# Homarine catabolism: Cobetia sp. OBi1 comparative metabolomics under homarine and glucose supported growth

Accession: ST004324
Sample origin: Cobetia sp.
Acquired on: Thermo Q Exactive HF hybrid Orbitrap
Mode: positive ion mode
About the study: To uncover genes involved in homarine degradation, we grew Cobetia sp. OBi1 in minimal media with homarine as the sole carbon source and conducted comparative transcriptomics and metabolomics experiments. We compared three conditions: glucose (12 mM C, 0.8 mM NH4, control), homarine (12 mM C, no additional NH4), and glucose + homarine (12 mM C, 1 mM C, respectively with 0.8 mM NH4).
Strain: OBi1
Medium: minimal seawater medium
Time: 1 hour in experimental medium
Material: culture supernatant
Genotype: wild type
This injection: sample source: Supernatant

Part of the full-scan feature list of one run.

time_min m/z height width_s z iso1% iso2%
4.72 241.004 4.7e4 34 - - -
4.72 202.217 3.4e4 24 - - -
4.72 170.027 2.2e4 16 - - -
4.73 283.070 1.4e5 78 - - -
4.73 195.088 4.7e4 73 - - -
4.73 130.123 2.9e4 28 - - -
4.75 98.985 8.5e4 65 - - -
4.75 152.082 4.5e4 28 - - -
4.75 126.103 4.0e4 41 - - -
4.75 191.082 3.6e4 10 - - -
4.75 79.042 3.5e4 41 - - -
4.75 144.102 3.0e4 29 - - -
4.75 116.127 2.8e4 9 - - -
4.75 172.153 2.4e4 9 - - -
4.76 95.802 8.0e4 18 - - -
4.76 137.071 7.2e4 33 - - -
4.76 96.289 6.9e4 6 - - -
4.76 284.295 4.3e4 31 - - -
4.76 493.328 4.2e4 80 - - -
4.76 158.082 4.0e4 43 - - -
4.76 84.045 3.4e4 34 - - -
4.76 228.123 3.3e4 25 - - -
4.76 101.080 2.8e4 25 - - -
4.78 240.143 9.7e4 66 - - -
4.78 405.054 8.4e4 58 1 32 -
4.78 234.186 5.0e4 57 - - -
4.78 193.134 4.6e4 67 - - -
4.78 178.123 4.4e4 19 - - -
4.78 154.098 4.3e4 13 - - -
4.78 141.114 4.1e4 34 - - -
4.78 368.048 3.8e4 20 - - -
4.78 210.197 3.7e4 17 - - -
4.78 172.134 3.1e4 34 - - -
4.78 244.118 3.0e4 12 - - -
4.79 231.077 8.4e4 20 - - -
4.79 117.114 7.3e4 66 - - -
4.79 279.020 3.9e4 33 - - -
4.79 355.369 3.6e4 31 - - -
4.81 141.047 6.6e4 22 - - -
4.81 101.108 5.3e4 21 - - -
